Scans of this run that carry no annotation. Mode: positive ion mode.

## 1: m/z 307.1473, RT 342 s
245.0664 <1000>,
263.0770 <525>,
227.0565 <391>,
189.0416 <164>,
235.0826 <157>,
217.0711 <146>,
209.0475 <136>,
171.0318 <114>,
125.0935 <104>,
149.0111 <98>,
107.0852 <91>,
246.0714 <83>,
259.0831 <82>,
91.0544 <72>,
161.0618 <71>,
264.0795 <71>,
231.0525 <70>,
305.1667 <70>,
207.0507 <69>,
281.0847 <67>,
95.0830 <65>,
229.0695 <61>,
133.1008 <61>,
83.0843 <57>,
215.0561 <55>,
105.0689 <55>,
255.0875 <55>,
131.0007 <54>

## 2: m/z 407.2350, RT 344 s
407.2371 <1000>,
405.2202 <422>,
405.2595 <190>,
247.0826 <80>,
245.0700 <65>,
119.0837 <63>,
369.1870 <55>,
249.1455 <49>,
379.1364 <48>,
367.1714 <47>,
263.0749 <46>,
133.0997 <45>,
125.0949 <41>,
123.0770 <40>,
291.1522 <39>,
347.2130 <39>,
287.1165 <37>,
145.0977 <36>,
107.0836 <35>,
261.0589 <35>,
209.0489 <35>,
229.1515 <34>,
97.1002 <34>,
229.0724 <34>,
137.0592 <32>,
353.1971 <31>,
147.1169 <31>,
193.0767 <31>

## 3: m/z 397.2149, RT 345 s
397.2164 <1000>,
395.2401 <278>,
371.2064 <264>,
395.1046 <262>,
353.1993 <248>,
137.0587 <232>,
395.2004 <217>,
351.1784 <199>,
369.1892 <119>,
395.1439 <114>,
247.0825 <112>,
259.1177 <110>,
259.0830 <106>,
155.0673 <104>,
157.1004 <96>,
243.0475 <93>,
209.0694 <92>,
335.1786 <91>,
394.2577 <89>,
389.2192 <88>,
99.0787 <86>,
257.0663 <85>,
209.1129 <84>,
282.2787 <84>,
355.2267 <83>,
173.0793 <77>,
335.1414 <77>,
133.0991 <76>

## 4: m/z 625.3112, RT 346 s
622.0213 <1000>,
625.3121 <698>,
623.0236 <247>,
437.2089 <187>,
539.9982 <106>,
211.0911 <56>,
477.9845 <45>,
438.2132 <42>,
558.0092 <40>,
227.1254 <35>

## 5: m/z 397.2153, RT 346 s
397.2148 <1000>,
395.2005 <305>,
395.1076 <278>,
353.1968 <274>,
395.2321 <212>,
351.1794 <186>,
371.2064 <179>,
369.1950 <171>,
137.0578 <145>,
247.0822 <144>,
263.0813 <131>,
335.1805 <118>,
245.0662 <87>,
347.1709 <87>,
201.1457 <85>,
125.0929 <81>,
233.0724 <78>,
107.0833 <77>,
229.0772 <76>,
155.0692 <75>,
259.1194 <75>,
147.1148 <74>,
197.0759 <69>,
271.0836 <68>,
337.1021 <68>,
335.2146 <64>,
119.0839 <63>,
278.0682 <63>

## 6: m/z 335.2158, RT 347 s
335.2156 <1000>,
333.2000 <221>,
247.0793 <90>,
229.0727 <84>,
93.0690 <63>,
245.0681 <60>,
333.1646 <51>,
149.0580 <49>,
263.0743 <46>,
259.1223 <37>,
95.0843 <32>,
213.0775 <31>,
261.0998 <31>,
227.0584 <30>,
171.0317 <28>,
81.0707 <28>,
227.0911 <28>,
277.2128 <27>,
301.0922 <27>,
195.0974 <27>,
135.1133 <27>,
211.0654 <26>,
251.0782 <26>,
123.0778 <25>,
109.1005 <25>,
203.0551 <25>,
245.1384 <23>,
91.0545 <22>

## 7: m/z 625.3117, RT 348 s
622.0215 <1000>,
625.3121 <979>,
623.0248 <261>,
437.2094 <247>,
539.9998 <112>,
211.0919 <70>,
438.2127 <60>,
477.9837 <46>,
227.1259 <46>,
558.0096 <41>

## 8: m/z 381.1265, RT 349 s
381.1272 <1000>,
213.0350 <271>,
379.2787 <190>,
379.2421 <159>,
379.2033 <127>,
259.1656 <79>,
245.0676 <78>,
351.1771 <48>,
263.0778 <48>,
259.0913 <47>,
355.1785 <47>,
81.0683 <46>,
247.0849 <45>,
261.0913 <40>,
214.0368 <40>,
179.1045 <38>,
123.1156 <36>,
193.1224 <33>,
335.1426 <31>,
243.0914 <30>,
119.0839 <30>,
227.0579 <28>,
105.0681 <28>,
341.1586 <27>,
195.0041 <27>,
229.0761 <27>,
209.1137 <27>,
163.0755 <26>

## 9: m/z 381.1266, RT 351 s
381.1275 <1000>,
213.0344 <380>,
379.2421 <178>,
379.2780 <127>,
379.2008 <125>,
259.1655 <124>,
355.1764 <59>,
335.1470 <55>,
369.1907 <48>,
259.0905 <45>,
243.0944 <42>,
263.0829 <39>,
121.0270 <38>,
95.0841 <37>,
247.0854 <34>,
217.0731 <33>,
123.0407 <31>,
229.0776 <30>,
195.0015 <30>,
378.1997 <28>,
231.0859 <27>,
351.1711 <27>,
193.1228 <27>,
245.0635 <27>,
214.0370 <27>,
365.1581 <26>,
145.1013 <26>,
209.1141 <26>

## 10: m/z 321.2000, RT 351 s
321.2000 <1000>,
259.1667 <348>,
319.1823 <260>,
131.0826 <135>,
176.0806 <98>,
165.1259 <94>,
247.0828 <92>,
245.0686 <90>,
145.0983 <88>,
79.0536 <88>,
95.0834 <85>,
119.0855 <82>,
133.0951 <78>,
109.0644 <76>,
317.1630 <74>,
193.0870 <73>,
81.0674 <68>,
105.0697 <67>,
227.0542 <67>,
107.0815 <64>,
217.0773 <64>,
189.0485 <63>,
173.1280 <61>,
215.0578 <60>,
95.0482 <59>,
123.0424 <58>,
231.0953 <57>,
261.0993 <56>

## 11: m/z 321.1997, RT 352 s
321.2009 <1000>,
259.1658 <205>,
319.1821 <138>,
245.0639 <76>,
123.0429 <72>,
165.1244 <71>,
161.0929 <70>,
247.0832 <70>,
119.0845 <68>,
263.0773 <64>,
133.0636 <62>,
107.0853 <62>,
109.0636 <57>,
151.1095 <52>,
135.1148 <51>,
317.1618 <50>,
145.1000 <49>,
123.0063 <49>,
179.1077 <48>,
193.1179 <47>,
161.0594 <44>,
153.0218 <42>,
183.0322 <42>,
121.0622 <40>,
302.2071 <40>,
202.0965 <39>,
95.0833 <38>,
193.0873 <38>

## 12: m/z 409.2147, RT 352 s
409.2154 <1000>,
407.2346 <496>,
209.0761 <214>,
369.1890 <210>,
351.1815 <135>,
365.1601 <108>,
353.1980 <93>,
371.2040 <77>,
247.0836 <62>,
263.0794 <56>,
201.1468 <54>,
269.1035 <45>,
273.0962 <40>,
377.2321 <38>,
370.1953 <34>,
287.1147 <34>,
367.1736 <34>,
127.1095 <31>,
243.0880 <31>,
265.0983 <31>,
231.0521 <30>,
229.0693 <30>,
389.2234 <28>,
267.0869 <28>,
335.1830 <28>,
285.1029 <27>,
231.0881 <25>,
95.0845 <25>

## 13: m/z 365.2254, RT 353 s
249.1431 <1000>,
365.2253 <962>,
363.2090 <407>,
163.0729 <210>,
180.9867 <200>,
152.9934 <194>,
317.1597 <185>,
151.1098 <173>,
231.0509 <146>,
363.2481 <131>,
162.9743 <116>,
105.0315 <112>,
161.0947 <99>,
177.1241 <97>,
353.1939 <91>,
249.0643 <91>,
245.0687 <85>,
116.9929 <79>,
105.0684 <79>,
257.0992 <78>,
136.9202 <77>,
211.0931 <69>,
93.0687 <68>,
154.9315 <66>,
263.0734 <65>,
109.0986 <64>,
149.0223 <64>,
227.0533 <63>

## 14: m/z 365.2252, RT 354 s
365.2241 <1000>,
249.1447 <427>,
363.2065 <245>,
363.2444 <181>,
151.1100 <169>,
231.0529 <162>,
105.0315 <132>,
163.0741 <118>,
211.0943 <90>,
250.1519 <86>,
172.9417 <86>,
249.0652 <82>,
109.0995 <73>,
353.1952 <73>,
247.0793 <71>,
317.1572 <71>,
351.1783 <70>,
121.1006 <65>,
193.1201 <62>,
116.9944 <56>,
243.0902 <55>,
227.0579 <52>,
354.1929 <52>,
232.9737 <50>,
93.0686 <49>,
123.0773 <49>,
213.0383 <48>,
363.1154 <48>

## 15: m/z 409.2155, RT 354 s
407.2354 <1000>,
409.2145 <911>,
209.0764 <466>,
369.1917 <345>,
351.1804 <286>,
365.1606 <278>,
247.0842 <264>,
249.1461 <212>,
201.1455 <176>,
353.1940 <167>,
265.1007 <100>,
231.0866 <99>,
371.2056 <99>,
285.0976 <96>,
231.0504 <95>,
249.0656 <92>,
367.1756 <91>,
335.1793 <87>,
261.0984 <84>,
245.0667 <84>,
229.0706 <79>,
210.0797 <76>,
383.1749 <75>,
347.1495 <73>,
269.1041 <68>,
349.1595 <64>,
370.1923 <60>,
93.0671 <58>

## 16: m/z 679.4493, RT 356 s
679.4510 <1000>,
337.1003 <225>,
365.2238 <153>,
365.1313 <130>,
677.4327 <114>,
367.2045 <104>,
365.1934 <67>,
335.2158 <54>,
338.1038 <47>,
363.2089 <39>,
363.1167 <39>,
677.3840 <37>,
366.2289 <37>,
366.1340 <32>,
369.1940 <29>,
619.2162 <22>,
366.1935 <19>,
368.2112 <19>,
337.2308 <15>,
676.4182 <15>,
211.0906 <15>,
363.1745 <14>,
363.2461 <14>,
371.2031 <13>,
385.1879 <11>,
369.2534 <10>,
353.1916 <10>,
383.1694 <9>

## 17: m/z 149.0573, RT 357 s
105.0330 <1000>,
95.0474 <275>,
77.0375 <230>,
149.0576 <182>,
106.0365 <81>

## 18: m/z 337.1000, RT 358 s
337.1000 <1000>,
105.0318 <309>,
149.0575 <252>,
215.0199 <194>,
197.0092 <122>,
150.0605 <78>,
106.0346 <67>,
178.9990 <63>,
216.0234 <40>,
160.9892 <27>,
198.0123 <26>,
285.0592 <21>,
151.0621 <18>,
180.0019 <17>,
77.0375 <17>,
95.0470 <15>,
233.0298 <13>,
201.0036 <12>,
267.0496 <11>,
107.0370 <10>,
201.0306 <10>

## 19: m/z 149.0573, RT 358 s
105.0333 <1000>,
95.0475 <307>,
77.0375 <239>,
149.0575 <172>,
106.0360 <82>

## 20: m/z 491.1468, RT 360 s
334.0917 <1000>,
149.0574 <611>,
105.0316 <385>,
475.0995 <314>,
371.0748 <137>,
335.0946 <103>,
476.1028 <93>,
389.0848 <91>,
215.0193 <87>,
285.0603 <84>,
150.0607 <66>,
267.0501 <65>,
197.0095 <64>,
178.9990 <41>,
345.0593 <32>,
106.0351 <31>

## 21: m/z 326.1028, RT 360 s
149.0574 <1000>,
105.0317 <823>,
199.0426 <144>,
225.0574 <99>,
150.0609 <93>,
106.0348 <50>,
303.0678 <50>,
181.0318 <48>,
95.0471 <48>

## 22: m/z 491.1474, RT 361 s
334.0921 <1000>,
149.0576 <606>,
105.0317 <390>,
475.1000 <319>,
371.0754 <135>,
335.0949 <101>,
215.0199 <91>,
389.0855 <89>,
476.1032 <86>,
285.0605 <84>,
197.0095 <67>,
267.0503 <65>,
150.0608 <62>,
178.9992 <42>,
345.0600 <33>,
106.0352 <32>

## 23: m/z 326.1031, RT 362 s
149.0576 <1000>,
105.0319 <858>,
199.0426 <139>,
225.0578 <104>,
150.0611 <73>,
106.0349 <63>,
181.0328 <51>,
207.0476 <49>,
303.0663 <48>,
95.0477 <38>

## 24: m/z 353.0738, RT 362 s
105.0320 <1000>,
215.0198 <694>,
149.0577 <622>,
197.0117 <483>,
178.9996 <291>,
311.0762 <240>,
285.0634 <239>,
351.2102 <227>,
267.0508 <134>,
95.0836 <132>,
150.0624 <112>,
160.9879 <110>,
209.1503 <106>,
261.2174 <106>,
95.0500 <103>,
106.0350 <103>,
135.1151 <100>,
181.0341 <96>,
77.0372 <86>,
291.2246 <85>,
109.0984 <84>,
137.0963 <66>,
173.1294 <65>,
337.2285 <60>,
91.0527 <55>,
100.9899 <54>,
147.1151 <52>,
119.0835 <51>

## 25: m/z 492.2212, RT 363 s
334.0930 <1000>,
149.0580 <708>,
105.0320 <483>,
475.1008 <286>,
371.0756 <130>,
215.0203 <125>,
389.0869 <111>,
285.0614 <109>,
335.0961 <98>,
476.1038 <81>,
267.0511 <78>,
197.0098 <76>,
150.0614 <70>,
373.2218 <57>,
178.9990 <45>,
355.2114 <43>,
345.0602 <42>,
106.0351 <36>,
335.1669 <35>,
326.1603 <33>

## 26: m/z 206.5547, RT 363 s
105.0328 <1000>,
197.0093 <875>,
178.9995 <502>,
95.0477 <275>,
160.9907 <201>,
77.0374 <157>,
106.0354 <111>,
116.9995 <83>,
56.9648 <52>,
202.0135 <33>

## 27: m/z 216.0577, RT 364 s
105.0325 <1000>,
197.0097 <890>,
178.9999 <475>,
95.0475 <240>,
160.9892 <233>,
77.0371 <181>,
106.0359 <50>,
56.9661 <49>,
198.0119 <45>,
116.9984 <40>,
165.9948 <39>,
171.0345 <37>,
184.0022 <37>,
180.0048 <32>,
189.0409 <31>

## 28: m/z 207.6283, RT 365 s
197.0097 <1000>,
105.0331 <944>,
179.0011 <526>,
199.0628 <273>,
189.0414 <251>,
173.0472 <238>,
116.9986 <214>,
95.0843 <213>,
77.0395 <202>,
95.0482 <178>,
203.0574 <170>,
171.0300 <162>,
84.9583 <160>,
155.0365 <146>,
106.0348 <143>,
160.9902 <138>,
191.0576 <123>,
187.0635 <116>,
110.9750 <104>,
133.0169 <100>,
56.9645 <98>,
153.0223 <95>,
178.1074 <92>,
201.0758 <92>,
81.0695 <90>,
157.0123 <90>,
156.0905 <88>,
201.0446 <88>

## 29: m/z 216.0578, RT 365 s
105.0324 <1000>,
197.0096 <973>,
178.9998 <444>,
160.9905 <232>,
95.0486 <145>,
203.0567 <95>,
77.0373 <81>,
171.0330 <68>,
185.0467 <49>,
155.0340 <45>,
106.0349 <44>,
81.0691 <43>,
117.0008 <43>,
128.9843 <41>,
187.1145 <40>,
199.0555 <38>,
165.9889 <37>,
173.0450 <34>,
169.0496 <33>,
131.0014 <32>,
149.0077 <30>

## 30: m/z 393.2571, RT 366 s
393.2575 <1000>,
373.2233 <160>,
391.2368 <152>,
391.2080 <75>,
355.2116 <70>,
337.2015 <48>,
245.0676 <44>,
335.1860 <42>,
107.0833 <37>,
263.0805 <34>,
374.2291 <29>,
337.0966 <28>,
105.0313 <27>,
93.0686 <27>,
149.0587 <26>,
159.1177 <23>,
227.0583 <23>,
353.1936 <23>,
249.1474 <23>,
247.0875 <22>,
336.1879 <21>,
233.0754 <20>,
231.0892 <19>,
261.0998 <19>,
329.2041 <18>,
137.0965 <18>,
215.0170 <18>,
309.1687 <18>

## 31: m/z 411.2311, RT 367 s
411.2315 <1000>,
373.2250 <53>,
409.2495 <48>,
201.1472 <27>,
245.0681 <25>,
247.0828 <24>,
263.0786 <24>,
211.0901 <23>,
369.1903 <20>,
355.2112 <18>,
337.1992 <18>,
335.1873 <18>,
107.0832 <15>,
125.0941 <14>,
95.0837 <14>,
353.1963 <14>,
371.1917 <13>,
309.1621 <13>,
261.2172 <12>,
133.0642 <11>,
367.1759 <11>,
149.0546 <11>,
231.0808 <11>,
135.0803 <10>,
261.1000 <10>,
149.1325 <10>,
394.2866 <10>,
243.0869 <10>

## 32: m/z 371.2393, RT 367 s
149.0584 <1000>,
125.0940 <276>,
105.0318 <272>,
245.0681 <257>,
97.1003 <247>,
263.0778 <157>,
369.2563 <156>,
107.0838 <137>,
371.2375 <131>,
227.0576 <95>,
189.1100 <94>,
309.1698 <90>,
127.1094 <78>,
295.2220 <74>,
171.0998 <56>,
109.0998 <52>,
215.0227 <52>,
83.0849 <50>,
355.2124 <50>,
319.1069 <48>,
261.0964 <42>,
153.0878 <39>,
135.0783 <38>,
95.0845 <37>,
301.0950 <36>,
369.1921 <36>,
259.0818 <33>,
293.1973 <33>

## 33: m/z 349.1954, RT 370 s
349.1965 <1000>,
233.0756 <424>,
247.0822 <195>,
105.0329 <193>,
215.0216 <169>,
93.0680 <167>,
149.0570 <166>,
245.0663 <134>,
95.0847 <131>,
347.2121 <130>,
135.1158 <129>,
229.0733 <122>,
107.0843 <121>,
127.0721 <113>,
165.0495 <103>,
109.1002 <102>,
121.0262 <99>,
121.0989 <94>,
261.2165 <93>,
81.0679 <92>,
149.1311 <84>,
79.0532 <78>,
173.1297 <78>,
197.0078 <74>,
91.0525 <72>,
263.0771 <69>,
151.1093 <67>,
345.1839 <66>

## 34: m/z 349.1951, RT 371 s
349.1939 <1000>,
233.0782 <612>,
105.0326 <265>,
149.0579 <264>,
95.0830 <257>,
93.0672 <255>,
121.1000 <241>,
121.0252 <205>,
247.0849 <171>,
261.0955 <171>,
81.0684 <163>,
79.0537 <159>,
215.0220 <150>,
151.1081 <146>,
135.1147 <131>,
107.0828 <124>,
165.0548 <124>,
161.1316 <122>,
119.0843 <121>,
245.0732 <119>,
109.1010 <119>,
337.2019 <118>,
347.2173 <117>,
261.2226 <116>,
159.1144 <113>,
263.0777 <109>,
149.1306 <108>,
145.1003 <101>

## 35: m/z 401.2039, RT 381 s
401.2044 <1000>,
345.1415 <289>,
289.0793 <103>,
311.1884 <89>,
271.0715 <83>,
149.0580 <75>,
215.0218 <67>,
251.0894 <66>,
156.0791 <65>,
233.0761 <61>,
245.0688 <60>,
209.0664 <56>,
329.1978 <56>,
155.0702 <44>,
371.2082 <44>,
399.2809 <44>,
263.0814 <43>,
330.2015 <38>,
399.1797 <38>,
105.0346 <37>,
197.0089 <34>,
348.2109 <33>,
247.0825 <31>,
121.0997 <29>,
147.1146 <29>,
249.0569 <28>,
312.1922 <28>,
227.1307 <27>

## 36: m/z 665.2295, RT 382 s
351.1182 <1000>,
337.1028 <791>,
352.1217 <216>,
338.1057 <145>,
663.4215 <120>

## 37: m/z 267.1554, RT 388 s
267.1562 <1000>,
249.1453 <293>,
215.0229 <209>,
144.9922 <153>,
98.9839 <117>,
265.1395 <109>,
163.0016 <108>,
197.0110 <92>,
181.0126 <84>,
179.0013 <83>,
121.1013 <63>,
84.9573 <61>,
245.0699 <61>,
203.0587 <56>,
102.9689 <54>,
247.0784 <51>

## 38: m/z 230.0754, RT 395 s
215.0221 <1000>,
105.0335 <624>,
197.0121 <607>,
179.0013 <334>,
160.9899 <154>,
95.0484 <117>,
77.0383 <87>,
216.0259 <58>

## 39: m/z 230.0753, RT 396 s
215.0225 <1000>,
105.0335 <797>,
197.0121 <682>,
179.0008 <403>,
160.9903 <161>,
95.0487 <121>,
77.0389 <92>,
216.0260 <46>,
117.0002 <43>

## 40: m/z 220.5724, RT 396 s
215.0225 <1000>,
105.0341 <700>,
197.0119 <605>,
179.0009 <319>,
160.9913 <172>,
95.0493 <117>,
77.0382 <115>,
117.0000 <53>,
106.0365 <52>,
216.0270 <47>,
199.0633 <36>

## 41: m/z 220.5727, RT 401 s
215.0228 <1000>,
105.0337 <740>,
197.0120 <626>,
179.0019 <457>,
160.9904 <203>,
95.0489 <144>,
216.0264 <88>,
77.0382 <79>,
198.0164 <61>,
217.0748 <47>,
116.9998 <44>,
106.0381 <41>

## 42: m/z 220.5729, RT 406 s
215.0229 <1000>,
105.0339 <809>,
197.0123 <688>,
179.0018 <333>,
160.9912 <177>,
95.0498 <130>,
77.0381 <98>,
106.0374 <56>,
216.0247 <56>,
56.9659 <32>,
217.0248 <31>

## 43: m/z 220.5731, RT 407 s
215.0227 <1000>,
105.0338 <854>,
197.0128 <723>,
179.0019 <448>,
160.9912 <176>,
95.0492 <156>,
77.0377 <109>,
216.0258 <79>,
106.0360 <59>,
180.0066 <53>,
198.0139 <41>,
116.9997 <38>,
219.0148 <33>,
163.0762 <33>,
217.0776 <31>

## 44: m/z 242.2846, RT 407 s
215.0228 <1000>,
105.0339 <701>,
197.0129 <623>,
179.0026 <329>,
160.9915 <174>,
95.0495 <92>,
216.0257 <92>,
242.2821 <74>,
163.0756 <66>,
106.0360 <59>,
77.0384 <56>,
233.0357 <52>,
198.0150 <49>,
98.9850 <36>,
180.0071 <34>

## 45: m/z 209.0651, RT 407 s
105.0336 <1000>,
197.0125 <849>,
179.0022 <394>,
160.9904 <235>,
95.0490 <215>,
150.0636 <208>,
171.0308 <190>,
77.0377 <167>,
203.0604 <127>,
193.0412 <125>,
189.0452 <121>,
175.0282 <114>,
137.0300 <109>,
117.0012 <105>,
149.0574 <104>,
157.0190 <94>,
128.0511 <87>,
56.9652 <84>,
185.0477 <84>,
207.0564 <79>,
122.0500 <77>,
131.0535 <76>,
199.0625 <65>,
91.0546 <64>,
83.0854 <62>,
153.0213 <60>,
180.0047 <60>,
106.0383 <60>

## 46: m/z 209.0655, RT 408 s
105.0345 <1000>,
197.0124 <745>,
179.0018 <443>,
95.0487 <218>,
160.9911 <197>,
203.0602 <167>,
150.0621 <155>,
77.0385 <138>,
189.0487 <137>,
137.0286 <115>,
128.0516 <103>,
171.0318 <101>,
207.0543 <96>,
193.0321 <92>,
128.9864 <88>,
199.0675 <78>,
116.9994 <75>,
187.0301 <72>,
141.0587 <66>,
181.0565 <65>,
84.9609 <59>,
175.0272 <56>,
106.0343 <55>

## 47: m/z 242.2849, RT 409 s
215.0231 <1000>,
105.0336 <808>,
197.0132 <743>,
179.0019 <401>,
160.9918 <176>,
198.0161 <92>,
95.0489 <86>,
233.0333 <77>,
106.0370 <69>,
216.0271 <69>,
163.0755 <59>,
77.0387 <54>,
242.2837 <43>,
98.9855 <39>,
219.0184 <38>,
239.0366 <38>,
173.0495 <33>,
180.0047 <33>,
117.0011 <32>

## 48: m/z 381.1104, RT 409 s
337.2057 <1000>,
355.2155 <298>,
319.1958 <272>,
338.2084 <222>,
105.0327 <105>,
351.1872 <73>,
321.2344 <71>,
339.2381 <65>,
159.1153 <63>,
215.0236 <60>,
105.0679 <58>,
369.2000 <54>,
197.0124 <53>,
171.0830 <46>,
263.0819 <44>,
121.1004 <43>,
357.2510 <40>,
165.1281 <39>,
127.1087 <38>

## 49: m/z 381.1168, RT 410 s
337.2106 <1000>,
355.2226 <247>,
338.2139 <210>,
319.2000 <157>,
356.2240 <81>,
339.2440 <53>,
320.2067 <48>,
339.2192 <46>,
321.2418 <42>

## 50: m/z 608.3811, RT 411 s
605.4344 <1000>,
606.4381 <374>,
133.0884 <246>,
177.1156 <164>,
89.0615 <160>,
451.2381 <151>,
247.2110 <139>,
144.0799 <134>,
407.2119 <130>,
495.2660 <114>,
291.2372 <97>,
166.0940 <92>,
121.0665 <86>,
188.1072 <60>,
221.1433 <54>,
363.1837 <51>,
317.2159 <49>,
267.1630 <44>,
452.2389 <40>,
147.0828 <39>,
539.2951 <38>,
85.1021 <38>,
327.1903 <36>

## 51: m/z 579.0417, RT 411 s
133.0910 <1000>,
89.0628 <707>,
177.1197 <688>,
451.2473 <669>,
247.2156 <590>,
407.2195 <586>,
144.0831 <572>,
495.2757 <455>,
291.2444 <352>,
121.0691 <351>,
577.3589 <338>,
166.0969 <338>,
363.1918 <254>,
221.1467 <247>,
188.1112 <234>,
147.0863 <229>,
452.2516 <176>

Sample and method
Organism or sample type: Homo sapiens
Mass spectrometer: impact
Run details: method: C18 RP-UHPLC, positive mode, Bruker Maxis Impact
Study: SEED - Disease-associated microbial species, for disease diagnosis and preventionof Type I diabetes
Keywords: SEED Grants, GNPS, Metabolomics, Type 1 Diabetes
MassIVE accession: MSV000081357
